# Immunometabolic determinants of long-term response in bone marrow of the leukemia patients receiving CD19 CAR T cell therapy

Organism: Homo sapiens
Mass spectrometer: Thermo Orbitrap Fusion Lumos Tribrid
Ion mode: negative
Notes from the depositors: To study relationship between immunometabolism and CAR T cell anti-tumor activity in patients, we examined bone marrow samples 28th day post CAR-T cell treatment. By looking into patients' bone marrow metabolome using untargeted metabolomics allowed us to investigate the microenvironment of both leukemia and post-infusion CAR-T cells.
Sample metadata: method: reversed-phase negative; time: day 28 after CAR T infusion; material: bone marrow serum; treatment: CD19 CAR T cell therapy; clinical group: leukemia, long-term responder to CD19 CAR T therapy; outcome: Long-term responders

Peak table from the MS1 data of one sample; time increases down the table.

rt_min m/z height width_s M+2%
9.96 850.561 3.0e6 90 -
9.96 747.566 3.0e6 72 -
9.99 538.315 3.3e7 6 -
10.00 478.294 9.2e6 5 -
10.01 297.244 2.0e6 2 -
10.05 612.331 1.4e7 3 8
10.05 830.592 5.5e6 92 19
10.05 552.310 2.9e6 3 -
10.05 802.560 2.4e6 86 -
10.05 854.591 2.3e6 84 -
10.05 745.552 1.7e6 76 -
10.06 800.545 1.8e6 81 -
10.06 452.279 1.3e6 4 -
10.07 828.570 2.4e6 89 -
10.07 851.564 1.6e6 86 -
10.10 367.158 3.8e7 13 4
10.10 502.294 6.3e6 2 -
10.13 526.294 5.6e6 3 -
10.15 588.331 7.0e7 4 7
10.15 528.310 1.6e7 4 6
10.15 578.302 1.5e6 5 29
10.16 656.319 2.0e6 5 -
10.20 452.279 2.2e7 4 4
10.22 826.561 1.2e7 89 -
10.22 478.294 2.5e6 3 -
10.22 852.575 1.9e6 83 -
10.23 250.145 8.7e6 3 -
10.26 511.162 3.5e6 2 -
10.27 489.359 2.1e6 2 -
10.28 564.331 1.1e8 6 6
10.28 1083.663 3.5e6 4 22
10.28 632.319 2.5e6 6 -
10.28 636.262 1.7e6 6 -
10.28 713.262 1.6e6 6 23
10.28 712.262 1.5e6 6 -
10.29 504.310 2.7e7 6 5
10.29 554.302 2.1e6 6 35
10.30 526.315 2.2e6 6 -
10.34 478.294 2.2e7 3 4
10.34 365.270 4.6e6 2 -
10.35 614.347 2.3e6 5 -
10.38 249.150 1.8e6 2 -
10.42 568.362 1.8e7 17 6
10.42 311.169 2.1e6 32 -
10.42 481.354 1.4e6 4 -
10.43 436.284 2.2e6 4 -
10.44 508.341 4.8e6 15 6
10.48 365.270 1.5e6 4 -
10.58 298.943 1.3e7 15 -
10.60 483.369 1.4e6 5 -
10.62 391.286 1.6e6 4 -
10.63 517.390 2.5e6 2 -
10.64 457.354 1.3e6 2 -
10.68 441.359 1.8e6 3 -
10.69 465.359 3.2e6 3 -
10.74 590.347 6.2e6 10 7
10.74 530.326 1.4e6 10 -
10.74 297.244 1.3e6 2 -
10.75 391.285 2.5e6 3 -
10.76 431.317 1.4e6 4 -
10.79 535.401 1.3e6 3 -
10.82 391.285 2.3e6 2 -
10.85 443.317 1.6e6 7 -
10.86 489.359 1.5e6 3 -
10.91 465.359 1.9e6 21 -
10.92 540.331 4.2e6 19 -
10.92 353.143 2.7e6 2 -
10.92 303.233 2.3e6 2 -
10.92 511.401 1.7e6 3 -
10.99 439.343 2.1e6 5 -
11.03 379.158 1.3e7 2 -
11.03 279.233 3.7e6 3 -
11.03 245.103 1.8e6 9 -
11.03 134.895 1.5e6 6 -
11.04 411.348 2.5e6 3 -
11.08 421.333 1.9e6 8 -
11.09 429.195 3.0e6 4 -
11.10 329.249 1.8e6 2 -
11.10 489.359 1.4e6 3 -
11.11 173.046 4.6e6 10 -
11.11 143.071 2.2e6 5 -
11.12 511.400 1.6e6 4 -
11.13 445.333 1.5e7 4 -
11.13 517.390 2.6e6 6 -
11.13 463.343 2.1e6 4 -
11.13 467.315 1.7e6 5 -
11.17 433.333 1.4e6 3 -
11.17 134.895 1.3e6 6 -
11.23 537.416 1.9e7 3 -
11.23 559.398 1.9e6 4 -
11.25 467.374 1.1e7 5 6
11.26 539.431 8.1e6 3 -
11.26 178.994 2.2e6 32 -
11.27 573.453 4.0e6 3 -
11.31 182.988 2.2e6 31 -
11.31 291.007 1.4e6 129 -
11.32 397.206 3.2e6 20 -
11.32 373.010 2.0e6 165 -
11.32 358.995 1.9e6 64 -
11.35 467.374 8.1e6 4 -
11.36 115.921 1.6e7 15 -
11.36 539.432 1.2e7 3 6
11.36 132.923 1.1e7 15 -
11.36 173.046 4.6e6 9 -
11.36 116.921 2.0e6 14 -
11.36 517.390 1.7e6 4 -
11.36 133.924 1.3e6 15 -
11.37 100.934 2.1e7 13 -
11.37 144.923 1.4e7 15 -
11.37 355.158 9.8e6 3 -
11.37 447.348 7.1e6 9 -
11.37 101.934 2.6e6 13 -
11.37 245.103 2.3e6 9 -
11.37 244.908 2.2e6 15 -
11.37 145.924 1.7e6 13 -
11.37 323.014 1.5e6 134 -
11.40 591.464 6.4e6 7 -
11.40 405.017 2.5e6 61 -
11.40 423.008 2.5e6 98 -
11.40 391.001 2.4e6 101 -
11.40 437.024 2.2e6 73 -
11.40 411.348 2.2e6 6 -
11.40 455.014 2.1e6 124 -
11.40 246.905 2.1e6 14 -
11.40 465.018 2.0e6 134 -
11.40 356.998 1.8e6 98 -
11.40 447.028 1.5e6 69 -
11.40 501.036 1.4e6 51 -
11.40 415.021 1.4e6 60 -
11.40 529.031 1.4e6 50 -
11.41 511.401 3.5e6 4 -
11.41 134.895 3.2e6 8 -
11.41 433.012 2.1e6 82 -
11.41 401.005 1.9e6 125 -
11.41 439.380 1.8e6 3 -
11.41 469.030 1.8e6 69 -
11.41 383.014 1.8e6 51 -
11.41 386.989 1.3e6 128 -
11.41 495.028 1.3e6 28 -
11.42 368.998 1.5e6 141 -
11.42 367.002 1.4e6 33 -
11.43 519.406 1.8e6 5 -
11.44 381.174 2.2e7 3 -
11.44 281.248 4.0e6 3 -
11.44 265.148 3.6e6 5 -
11.44 339.200 1.7e6 7 -
11.44 465.359 1.6e6 3 -
11.44 473.283 1.5e6 7 -
11.44 646.428 1.4e6 3 -
11.44 431.015 1.4e6 129 -
11.45 116.928 4.1e7 9 -
11.45 539.432 7.7e6 4 7
11.45 117.929 4.9e6 9 -
11.45 493.390 3.0e6 4 -
11.45 473.364 2.9e6 7 -
11.45 114.934 2.1e6 9 -
11.45 449.364 2.0e6 12 -
11.45 497.024 1.7e6 127 -
11.45 498.290 1.6e6 21 -
11.45 399.008 1.6e6 111 -
11.45 463.022 1.5e6 31 -
11.45 118.927 1.3e6 9 -
11.46 351.008 1.5e6 81 -
11.50 241.010 1.3e6 124 -
11.52 480.310 2.0e6 13 -
11.58 283.109 1.5e6 4 -
11.59 583.256 2.0e7 4 8
11.59 605.239 2.6e6 5 -
11.62 591.464 3.0e6 9 -
11.62 575.468 1.5e6 6 -
11.63 457.227 2.7e6 4 -
11.64 425.364 9.8e6 3 -
11.64 369.174 8.2e6 8 5
11.64 447.347 2.7e6 3 -
11.64 557.458 1.5e6 6 -
11.66 501.395 1.6e6 5 -
11.70 491.374 1.8e6 4 -
11.80 593.479 9.9e6 11 -
11.80 615.461 1.5e6 12 -
11.80 573.453 2.3e6 6 -
11.88 495.406 2.6e6 5 -
11.92 473.283 1.8e6 28 -
11.94 259.001 1.4e6 111 -
12.06 178.994 2.1e6 74 -
12.12 595.495 1.1e7 11 8
12.12 617.477 1.7e6 11 -
12.13 435.958 1.5e6 8 -
12.20 389.005 1.5e6 127 -
12.31 411.385 1.3e6 3 -
12.44 421.012 1.5e6 127 -
12.57 557.458 3.5e6 4 -
12.62 579.028 1.5e6 36 -
12.62 453.018 1.4e6 76 -
12.62 408.993 1.4e6 76 -
12.63 439.002 2.1e6 40 -
12.63 483.009 2.0e6 123 -
12.63 339.200 2.0e6 17 -
12.63 487.021 1.9e6 127 -
12.63 374.989 1.7e6 34 -
12.63 418.996 1.7e6 128 -
12.63 449.006 1.6e6 55 -
12.63 425.201 1.4e6 7 -
12.63 485.025 1.4e6 54 -
12.63 551.033 1.4e6 36 -
12.63 416.999 1.3e6 77 -
12.63 463.002 1.3e6 55 -
12.64 468.993 1.6e6 42 -
12.67 297.153 5.0e6 10 -
12.67 515.015 2.2e6 51 -
12.67 500.999 2.1e6 33 -
12.67 451.002 2.0e6 123 -
12.67 440.999 1.9e6 64 -
12.67 569.024 1.9e6 27 -
12.67 503.015 1.9e6 33 -
12.67 471.009 1.9e6 36 -
12.67 547.022 1.7e6 39 -
12.67 519.027 1.7e6 53 -
12.67 513.019 1.6e6 33 -
12.68 325.185 4.7e6 16 -
12.68 473.005 2.3e6 49 -
12.68 537.018 2.2e6 32 -
12.68 499.003 1.8e6 34 -
12.68 406.996 1.7e6 32 -
12.68 535.022 1.5e6 36 -
12.68 458.990 1.3e6 27 -
12.69 505.011 2.4e6 36 -
12.70 533.006 2.1e6 34 -
12.70 466.997 1.6e6 36 -
12.70 601.030 1.4e6 27 -
12.70 434.990 1.4e6 32 -
12.71 465.039 1.8e6 4 -
12.71 490.996 1.7e6 30 -
12.71 481.012 1.6e6 51 -
12.77 398.937 2.6e6 4 -
12.84 521.006 1.6e6 32 -
12.85 555.008 1.8e6 23 -
12.86 395.190 2.4e6 5 -
12.86 633.036 1.3e6 20 -
12.87 311.169 1.7e6 20 -
12.87 647.015 1.5e6 17 -
12.87 585.019 1.4e6 22 -
12.87 545.025 1.3e6 31 -
12.87 595.023 1.3e6 23 -
12.88 587.015 1.9e6 20 -
12.88 523.002 1.8e6 25 -
12.88 565.012 1.8e6 32 -
12.88 597.019 1.7e6 28 -
12.88 553.013 1.7e6 23 -
12.88 615.009 1.7e6 20 -
12.88 563.016 1.6e6 28 -
12.88 488.999 1.6e6 29 -
12.88 619.021 1.6e6 20 -
12.88 583.002 1.5e6 21 -
12.88 679.021 1.4e6 12 -
12.88 651.027 1.3e6 10 -
12.88 607.023 1.3e6 10 -
12.88 456.993 1.3e6 33 -
12.90 531.009 1.6e6 28 -
12.90 550.996 1.4e6 22 -
12.90 605.006 1.4e6 11 -
12.91 112.986 1.0e7 34 -
12.91 297.153 8.5e6 5 -
12.91 629.025 1.7e6 23 -
12.91 661.031 1.7e6 17 -
12.91 637.011 1.3e6 12 -
12.91 248.960 1.3e6 5 -
12.94 328.904 1.7e6 2 -
12.96 408.847 1.4e6 3 -
12.96 410.843 1.3e6 8 -
12.97 340.860 1.9e7 7 -
12.97 192.929 6.3e6 9 -
12.97 344.852 4.8e6 7 -
12.97 194.924 2.5e6 9 -
12.97 558.774 1.7e6 7 51
12.97 485.771 1.4e6 8 -
12.98 488.790 6.0e6 6 -
12.98 146.923 5.6e6 9 41
12.98 102.934 3.8e6 9 -
12.98 636.722 1.9e6 5 -
12.99 637.720 4.8e6 6 -
12.99 148.939 1.9e6 9 -
13.00 341.857 3.6e7 8 -
13.00 489.788 1.4e7 6 -
13.00 343.853 1.4e7 8 -
13.00 492.782 8.9e6 6 22
13.00 639.716 8.4e6 6 -
13.00 638.718 8.0e6 6 -
13.00 640.714 7.1e6 6 34
13.00 788.644 4.1e6 6 54
13.00 787.646 4.0e6 5 -
13.00 297.868 3.1e6 8 -
13.00 786.648 2.7e6 5 -
13.00 104.929 1.6e6 10 -
13.01 490.786 1.9e7 6 -
13.01 491.784 1.5e7 6 -
13.01 714.644 1.5e6 5 -
13.02 339.856 2.0e6 7 -
13.02 564.716 1.8e6 6 -
13.02 338.859 1.4e6 10 -
13.03 342.855 4.7e7 8 -
13.03 565.714 3.0e6 6 -
13.03 566.712 2.7e6 5 24
13.03 345.850 2.1e6 8 -
13.04 147.921 8.2e6 9 -
13.04 193.927 7.9e6 9 -
13.04 149.937 7.6e6 9 -
13.04 298.865 5.5e6 7 -
13.04 103.931 1.4e6 9 -
13.05 307.907 1.9e6 5 -
13.08 392.838 5.1e6 9 -
13.08 391.840 3.0e6 12 -
13.08 792.184 2.2e6 9 26
13.08 472.814 2.2e6 4 9
13.08 332.827 1.8e6 10 -
13.08 346.832 1.8e6 9 -
13.08 393.836 1.7e6 12 -
13.09 323.885 3.2e6 5 -
13.09 791.186 2.0e6 9 -
13.09 471.816 1.8e6 4 -
13.09 322.887 1.6e6 6 -
13.10 174.956 6.0e6 15 -
13.14 689.261 4.9e6 11 17
13.14 688.262 4.2e6 11 -
13.14 643.255 2.1e6 11 10
13.14 670.290 1.3e6 10 -
13.17 540.331 1.8e8 11 6
13.17 1035.664 8.6e6 8 18
13.17 805.580 1.7e6 15 -
13.18 480.310 5.4e7 11 4
13.18 826.561 6.3e6 16 17
13.19 255.233 1.9e6 10 -
13.20 830.592 2.8e6 13 -
13.21 608.319 3.7e6 11 7
13.21 804.576 3.4e6 15 -
13.21 802.560 1.5e6 14 -
13.22 530.303 2.2e6 12 34
13.22 747.566 1.7e6 13 15
13.25 231.932 3.7e6 20 -
13.28 230.956 2.0e6 13 -
13.32 566.346 3.4e7 11 6
13.32 506.325 9.8e6 11 4
13.35 325.184 1.5e6 21 -
13.38 180.973 5.5e6 22 -
13.38 154.974 3.5e6 19 -
13.38 206.973 2.2e6 22 -
13.41 132.868 2.3e6 15 -
13.45 239.903 1.7e6 20 -
13.47 146.939 4.7e6 19 -
13.47 336.859 2.3e6 12 -
13.47 102.949 1.6e6 17 -
13.48 235.926 1.2e7 26 -
13.48 190.928 6.1e6 17 -
13.48 307.856 3.2e6 15 -
13.48 134.865 2.0e6 15 -
13.48 352.854 1.6e6 23 -
13.58 225.897 2.6e6 15 -
13.59 215.868 2.0e6 11 -
13.63 173.926 1.6e6 11 -
13.64 129.936 2.1e6 11 -
13.79 197.808 1.5e7 3 49
13.79 195.811 1.2e7 3 -
13.79 205.840 4.8e6 3 96
13.79 118.927 2.1e6 10 -
13.79 297.734 1.5e6 3 48
13.79 201.802 1.5e6 3 -
13.79 209.834 1.5e6 3 -
13.83 117.928 1.2e7 2 -
13.84 116.928 1.0e8 11 3
13.84 216.854 1.4e7 5 -
13.84 115.921 5.2e6 19 -
13.84 114.934 4.6e6 13 -
13.84 134.895 4.0e6 17 -
13.84 316.779 3.7e6 5 11
13.84 217.854 3.2e6 5 5
13.84 132.923 2.6e6 19 -
13.84 256.846 1.7e6 9 -
13.84 287.776 1.7e6 5 5
13.84 214.859 1.4e6 5 -
13.84 200.859 1.3e6 6 -
13.85 117.928 1.2e7 13 -
13.85 100.934 4.5e6 18 -
13.85 261.851 4.0e6 17 -
13.85 144.923 3.8e6 19 -
13.96 352.854 1.7e6 26 3
13.97 145.931 2.6e6 9 -
13.98 129.936 1.6e6 24 -
14.01 145.931 2.6e6 16 -
14.01 207.931 2.4e6 47 -
14.07 225.897 1.6e6 49 -
14.27 145.931 1.8e6 17 -
14.75 198.936 8.9e6 59 -
14.75 170.942 1.6e6 58 -
14.75 172.937 1.6e6 60 -
